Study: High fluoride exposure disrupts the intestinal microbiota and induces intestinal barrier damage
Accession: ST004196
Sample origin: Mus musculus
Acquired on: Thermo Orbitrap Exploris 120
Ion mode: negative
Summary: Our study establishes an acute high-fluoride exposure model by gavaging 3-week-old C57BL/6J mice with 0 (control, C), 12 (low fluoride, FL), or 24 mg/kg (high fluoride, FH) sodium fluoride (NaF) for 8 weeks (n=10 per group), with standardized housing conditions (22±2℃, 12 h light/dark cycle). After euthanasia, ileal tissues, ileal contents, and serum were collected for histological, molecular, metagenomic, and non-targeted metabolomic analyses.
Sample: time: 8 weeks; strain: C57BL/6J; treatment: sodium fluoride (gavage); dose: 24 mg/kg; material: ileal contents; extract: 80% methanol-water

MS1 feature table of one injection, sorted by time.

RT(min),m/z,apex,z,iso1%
4.44,739.5340,1.9e6,1,35
4.44,552.2997,1.7e6,1,36
4.44,661.3212,1.6e6,1,41
4.44,394.2435,1.5e6,-,-
4.44,830.5437,1.1e6,-,-
4.44,846.5389,8.7e5,-,-
4.44,829.5390,7.3e5,-,-
4.44,757.2892,6.6e5,-,-
4.44,359.2694,6.0e5,-,-
4.44,465.2249,5.5e5,-,-
4.44,455.1737,4.6e5,-,-
4.44,904.5588,3.0e6,1,54
4.44,427.3162,1.1e6,-,-
4.44,785.5660,8.0e5,-,-
4.44,704.9023,7.9e5,-,-
4.44,582.7517,7.5e5,-,-
4.44,429.8859,6.0e5,-,-
4.44,445.2525,5.8e5,-,-
4.44,117.0190,5.8e5,-,-
4.44,653.3530,5.7e5,-,-
4.44,431.8833,5.3e5,-,-
4.44,906.4693,4.4e5,-,-
4.45,517.3161,1.9e6,1,38
4.45,431.1733,1.4e6,1,30
4.45,832.5634,7.5e5,-,-
4.45,664.3406,4.4e5,-,-
4.45,513.2507,4.3e5,-,-
4.45,444.2588,5.4e5,-,-
4.45,972.5279,5.2e5,-,-
4.45,401.2174,5.2e5,-,-
4.45,252.0727,4.4e5,-,-
4.46,661.3575,2.8e6,1,38
4.46,920.5529,1.8e6,1,59
4.46,177.0400,6.3e5,-,-
4.46,482.2568,5.4e5,-,-
4.46,530.2593,4.9e5,-,-
4.46,659.3419,1.9e6,1,43
4.46,242.1756,1.4e6,-,-
4.46,939.5687,1.3e6,-,-
4.46,329.0658,8.9e5,-,-
4.46,490.2445,7.9e5,-,-
4.46,617.2895,5.2e5,-,-
4.46,235.0641,4.2e5,-,-
4.47,508.7571,3.3e6,2,46
4.47,581.2828,3.1e6,2,74
4.47,663.3727,2.2e6,-,-
4.47,911.5170,1.7e6,1,53
4.47,612.2598,8.2e5,-,-
4.47,491.1035,7.8e5,-,-
4.47,668.2519,7.5e5,1,48
4.47,558.3338,7.4e5,-,-
4.47,541.2097,6.0e5,-,-
4.47,604.3036,5.8e5,-,-
4.47,442.2798,5.7e5,-,-
4.47,605.7546,4.7e5,-,-
4.47,394.1782,4.4e5,-,-
4.47,439.1780,8.2e5,-,-
4.47,459.2507,7.4e5,-,-
4.47,303.6239,5.8e5,-,-
4.47,473.2899,4.9e5,-,-
4.48,417.2481,1.4e6,1,27
4.48,737.5190,7.6e5,-,-
4.48,517.1736,4.6e5,-,-
4.48,545.2781,3.6e6,1,31
4.48,664.3760,1.0e6,-,-
4.48,551.2831,8.4e5,-,-
4.48,589.2580,7.2e5,-,-
4.48,538.2468,7.1e5,-,-
4.49,449.2535,3.0e6,1,26
4.49,475.2893,1.8e6,-,-
4.49,753.5138,1.8e6,1,44
4.49,899.5711,7.9e5,-,-
4.49,898.5658,7.6e5,-,-
4.49,279.7664,7.2e5,-,-
4.49,521.3110,4.6e5,-,-
4.49,815.4597,4.6e5,-,-
4.49,673.8772,4.5e5,-,-
4.49,633.3269,2.0e6,1,39
4.49,460.7281,7.5e5,-,-
4.49,454.0966,6.7e5,-,-
4.49,375.1641,6.4e5,-,-
4.49,473.0929,5.1e5,-,-
4.50,392.2275,2.9e6,1,26
4.50,403.2479,2.9e6,1,31
4.50,619.3046,1.7e6,1,39
4.50,828.5268,1.5e6,1,51
4.50,538.2838,1.2e6,-,-
4.50,434.2207,1.2e6,-,-
4.50,547.2577,1.1e6,-,-
4.50,844.5232,1.1e6,1,56
4.50,463.2372,9.0e5,-,-
4.50,405.2637,8.0e5,-,-
4.50,623.3783,6.0e5,-,-
4.50,155.8652,5.9e5,-,-
4.50,397.2198,5.7e5,-,-
4.50,129.0190,5.7e5,-,-
4.50,733.4880,5.4e5,-,-
4.50,529.0832,5.1e5,-,-
4.50,735.5032,4.4e5,-,-
4.50,195.8104,3.9e6,-,-
4.50,485.2908,2.7e6,1,34
4.50,447.1683,1.4e6,1,39
4.50,490.0737,1.4e6,1,24
4.50,452.2728,1.3e6,-,-
4.50,457.2613,1.2e6,-,-
4.50,626.8563,1.0e6,2,116
4.50,663.3366,9.8e5,-,-
4.50,277.7695,8.4e5,-,-
4.50,333.0889,7.4e5,-,-
4.50,492.2415,7.2e5,-,-
4.50,539.7638,6.1e5,-,-
4.50,494.0684,5.6e5,-,-
4.50,859.5231,5.4e5,-,-
4.50,415.0479,5.4e5,-,-
4.50,234.8193,5.4e5,-,-
4.50,655.3679,5.1e5,1,52
4.50,360.1076,4.5e5,-,-
4.50,826.5125,2.4e6,1,52
4.50,199.8045,1.9e6,-,-
4.50,153.8682,8.2e5,-,-
4.50,485.2563,7.2e5,-,-
4.50,112.9853,6.7e5,-,-
4.50,479.2999,6.4e5,-,-
4.50,861.5377,5.7e5,-,-
4.50,231.9311,5.6e5,-,-
4.50,612.7633,4.3e5,-,-
4.50,299.1315,4.3e5,-,-
4.51,481.3157,1.3e6,1,44
4.51,583.3118,8.6e5,1,32
4.51,489.2688,6.3e5,-,-
4.51,535.2354,4.8e5,-,-
4.51,469.2255,3.3e6,-,-
4.51,499.2715,2.7e6,-,-
4.51,498.7436,1.4e6,-,-
4.51,265.1439,6.1e5,-,-
4.51,567.2447,5.6e5,-,-
4.52,952.5436,2.9e6,1,53
4.52,888.5828,1.5e6,1,66
4.52,637.3576,6.4e5,-,-
4.52,959.5664,4.2e5,1,95
4.52,521.2723,4.2e5,-,-
4.52,500.2754,3.3e6,-,-
4.52,761.9241,2.0e6,2,67
4.52,856.4865,1.6e6,1,53
4.52,838.4767,8.2e5,1,70
4.52,502.2751,7.5e5,-,-
4.52,996.6043,7.2e5,-,-
4.52,994.5907,6.4e5,-,-
4.52,481.2070,6.3e5,-,-
4.52,562.2316,5.3e5,-,-
4.52,977.5773,5.2e5,1,92
4.52,521.7737,5.2e5,-,-
4.52,610.2310,4.6e5,-,-
4.52,612.2308,4.4e5,-,-
4.53,840.4920,1.7e6,1,50
4.53,470.2285,8.9e5,-,-
4.53,541.2637,6.6e5,-,-
4.53,425.3373,6.0e5,-,-
4.53,473.2557,5.3e5,-,-
4.53,993.6080,4.9e5,-,-
4.53,733.4134,2.4e6,2,78
4.53,737.5191,1.9e6,1,60
4.53,478.3161,1.4e6,1,34
4.53,527.2948,1.0e6,-,-
4.53,526.2827,8.5e5,-,-
4.53,400.2691,8.2e5,-,-
4.53,574.3047,5.2e5,-,-
4.54,570.3089,1.4e6,-,-
4.54,831.5605,1.3e6,1,50
4.54,90.6187,1.1e6,-,-
4.54,625.3577,5.6e5,-,-
4.54,443.2560,3.5e6,1,33
4.54,687.3309,3.0e6,1,54
4.54,922.5695,2.7e6,1,66
4.54,507.2232,1.4e6,-,-
4.54,816.0672,9.2e5,-,-
4.54,90.7307,9.1e5,-,-
4.54,411.1467,8.3e5,-,-
4.54,572.3242,6.7e5,-,-
4.54,937.5667,5.2e5,-,-
4.54,348.1840,4.7e5,-,-
4.54,113.3217,4.3e5,-,-
4.55,516.2733,1.7e6,-,-
4.55,851.5423,1.4e6,1,60
4.55,909.0460,8.6e5,2,100
4.55,893.5757,8.5e5,1,65
4.55,555.2102,8.2e5,-,-
4.55,829.5443,8.0e5,1,43
4.55,128.0098,5.2e5,-,-
4.55,496.2343,5.0e5,-,-
4.55,856.5927,4.9e5,-,-
4.55,420.2410,4.7e5,-,-
4.55,897.6053,4.6e5,1,79
4.55,896.5918,4.2e5,-,-
4.55,895.5229,3.3e6,1,50
4.55,561.3101,2.8e6,1,35
4.55,525.2149,2.6e6,-,-
4.55,351.2164,2.1e6,1,22
4.55,421.2591,1.3e6,-,-
4.55,525.3028,9.6e5,-,-
4.55,475.2670,7.9e5,1,38
4.55,557.2062,4.7e5,-,-
4.55,493.2638,4.4e5,-,-
4.55,857.5950,4.3e5,-,-
4.56,957.5039,3.3e6,1,47
4.56,811.5339,2.3e6,1,51
4.56,497.3120,6.7e5,-,-
4.56,457.1887,5.7e5,-,-
4.56,502.7619,4.6e5,-,-
4.56,489.3211,1.9e6,1,38
4.56,813.5493,1.8e6,-,-
4.56,747.2670,1.4e6,1,44
4.56,363.2162,9.7e5,-,-
4.56,476.3006,9.0e5,-,-
4.56,775.8720,7.2e5,1,67
4.56,463.3053,6.9e5,-,-
4.56,824.9336,6.6e5,2,93
4.56,861.6297,5.6e5,-,-
4.56,507.3310,4.6e5,-,-
4.56,703.8943,4.3e5,-,-
4.57,405.2635,3.2e6,1,32
4.57,501.3208,2.4e6,1,35
4.57,327.2169,1.9e6,1,25
4.57,452.3003,8.5e5,-,-
4.57,457.2246,7.2e5,-,-
4.57,523.2005,5.8e5,-,-
4.57,417.1934,5.8e5,-,-
4.57,71.9275,1.4e6,-,-
4.57,693.3468,1.2e6,1,36
4.57,540.3346,8.3e5,-,-
4.57,959.5108,6.9e5,-,-
4.57,503.2997,6.2e5,-,-
4.57,492.3325,6.2e5,-,-
4.57,265.1438,5.8e5,-,-
4.57,505.3160,5.6e5,-,-
4.57,72.0390,5.1e5,-,-
4.57,441.2381,5.0e5,-,-
4.57,511.3269,3.1e6,1,31
4.57,465.3215,2.6e6,1,33
4.57,620.7902,2.4e6,2,69
4.57,902.5445,1.5e6,1,61
4.57,385.1310,8.6e5,-,-
4.57,225.0611,8.1e5,-,-
4.57,509.3105,7.6e5,-,-
4.57,478.2610,6.9e5,-,-
4.57,234.8193,5.3e5,-,-
4.57,472.2432,4.2e5,-,-
4.58,527.2666,2.6e6,1,37
4.58,685.3149,1.7e6,1,50
4.58,323.1985,1.2e6,-,-
4.58,440.7304,1.2e6,-,-
4.58,786.5171,1.1e6,-,-
4.58,566.2752,1.0e6,-,-
4.58,568.3285,8.5e5,1,59
4.58,965.6172,7.0e5,-,-
4.58,555.2964,6.7e5,-,-
4.58,331.2485,5.8e5,-,-
4.58,401.2177,4.9e5,-,-
4.58,315.6241,4.2e5,-,-
4.58,997.5833,2.2e6,1,54
4.58,617.3307,1.2e6,1,57
4.58,387.1475,1.2e6,-,-
4.58,995.5688,7.1e5,1,95
4.58,655.4029,6.6e5,1,53
4.58,413.1621,6.4e5,-,-
4.58,132.8999,4.9e5,-,-
4.59,136.8913,2.1e6,-,-
4.59,498.2119,1.5e6,-,-
4.59,911.4981,1.2e6,1,65
4.59,135.8945,8.5e5,-,-
4.59,214.8588,4.5e5,-,-
4.59,525.2155,3.8e6,-,-
4.59,124.5734,1.4e6,-,-
4.59,895.5909,1.3e6,1,71
4.59,425.1808,7.7e5,-,-
4.59,492.7636,6.9e5,-,-
4.59,343.1756,6.5e5,-,-
4.59,311.1681,6.1e5,-,-
4.59,124.8239,4.6e5,-,-
4.60,816.0668,2.8e6,1,23
4.60,90.6193,2.6e6,-,-
4.60,117.9283,1.8e6,-,-
4.60,645.3262,1.7e6,-,-
4.60,499.3397,1.5e6,-,-
4.60,538.3189,1.5e6,-,-
4.60,90.7307,1.4e6,-,-
4.60,100.7315,1.3e6,-,-
4.60,706.4065,1.1e6,-,-
4.60,545.3132,9.1e5,-,-
4.60,814.5534,8.0e5,-,-
4.60,113.3223,5.8e5,-,-
4.60,124.5703,5.8e5,-,-
4.60,498.3499,2.2e6,1,33
4.60,783.4702,2.1e6,1,64
4.60,75.0086,1.9e6,-,-
4.60,499.3293,1.1e6,-,-
4.60,425.2876,1.0e6,-,-
4.60,507.2041,8.5e5,-,-
4.60,639.3727,7.9e5,-,-
4.60,909.0466,7.7e5,-,-
4.60,316.6315,6.6e5,-,-
4.60,851.5420,6.2e5,-,-
4.60,601.2121,4.4e5,-,-
4.61,972.0189,9.5e5,2,131
4.61,886.6025,2.0e6,1,58
4.61,854.5069,1.1e6,1,51
4.61,481.3151,1.0e6,-,-
4.61,257.0814,8.2e5,-,-
4.61,529.3044,4.8e5,-,-
4.62,423.2734,2.3e6,1,27
4.62,977.4863,2.0e6,1,56
4.62,558.3095,2.0e6,1,30
4.62,874.4795,1.8e6,1,64
4.62,109.7250,1.0e6,-,-
4.62,539.3230,1.0e6,-,-
4.62,429.1563,5.7e5,-,-
4.62,549.3064,5.5e5,-,-
4.62,646.3303,5.2e5,-,-
4.62,131.0346,4.3e5,-,-
4.62,767.8747,2.7e6,2,84
4.62,578.2433,1.0e6,-,-
4.62,193.0349,4.2e5,-,-
4.63,661.3212,2.6e6,1,33
4.63,538.2838,2.4e6,1,33
4.63,899.5522,1.0e6,1,65
4.63,801.5481,9.2e5,-,-
4.63,975.5982,4.9e5,-,-
4.63,475.1093,3.2e6,1,32
4.63,537.2698,2.4e6,-,-
4.63,979.6242,1.2e6,-,-
4.63,403.2480,9.9e5,-,-
4.63,418.2262,9.0e5,-,-
4.63,554.3459,8.5e5,-,-
4.63,480.3232,7.3e5,-,-
4.63,990.5665,6.9e5,1,73
4.63,128.0098,6.3e5,-,-
4.63,102.9317,4.8e5,-,-
4.63,289.6164,4.5e5,-,-
4.63,536.2782,4.5e5,-,-
4.63,505.3161,4.4e5,-,-
4.64,491.2635,3.8e6,1,31
4.64,393.2638,2.7e6,1,30
4.64,373.1320,1.7e6,-,-
4.64,946.5317,1.4e6,1,65
4.64,439.2683,1.2e6,-,-
4.64,181.0713,5.9e5,-,-
4.64,177.0401,5.2e5,-,-
4.64,119.0347,5.1e5,-,-
4.64,569.2766,5.0e5,-,-
4.64,311.2222,5.0e5,-,-
4.64,661.2759,4.2e5,-,-
4.64,582.2913,2.0e6,2,68
4.64,536.3029,8.8e5,-,-
4.64,463.3047,7.8e5,-,-
4.64,195.8105,7.5e5,-,-
4.64,892.5595,7.0e5,-,-
4.64,513.2898,6.5e5,-,-
4.64,493.3169,5.5e5,-,-
4.64,305.1240,5.5e5,-,-
4.64,510.2887,2.8e6,1,38
4.64,670.2674,1.6e6,1,48
4.64,471.2418,1.5e6,1,49
4.64,606.3189,1.1e6,-,-
4.64,197.8074,9.5e5,-,-
4.64,542.3013,6.3e5,-,-
4.64,498.7435,5.9e5,-,-
4.65,497.2387,1.6e6,-,-
4.65,217.8534,8.9e5,-,-
4.65,682.2886,8.1e5,-,-
4.65,480.2768,5.3e5,-,-
4.65,523.1995,3.0e6,1,34
4.65,100.5076,2.8e6,-,-
4.65,847.5114,2.8e6,1,62
4.65,781.4541,2.8e6,1,38
4.65,884.5870,2.6e6,1,58
4.65,897.5348,1.9e6,-,-
4.65,100.6189,1.4e6,-,-
4.65,920.5531,1.4e6,-,-
4.65,735.5030,1.1e6,-,-
4.65,893.5708,7.2e5,-,-
4.65,605.1138,6.7e5,-,-
4.65,481.2793,6.1e5,-,-
4.65,79.9569,5.8e5,-,-
4.66,907.0275,2.2e6,-,-
4.66,520.2417,1.3e6,-,-
4.66,833.5159,8.9e5,-,-
4.66,112.8183,5.4e5,-,-
4.66,704.3951,3.8e6,-,-
4.66,442.3166,1.6e6,-,-
4.66,468.2599,1.3e6,-,-
4.66,871.5779,1.2e6,-,-
4.66,202.8860,8.3e5,-,-
4.67,132.9230,3.3e6,-,-
4.67,114.9338,1.4e6,-,-
4.67,849.5252,3.5e6,1,52
4.67,470.2749,1.6e6,-,-
4.67,203.3897,8.0e5,-,-
4.68,90.1692,3.3e6,-,-
4.68,476.3000,1.3e6,-,-
4.68,507.2049,3.0e6,1,47
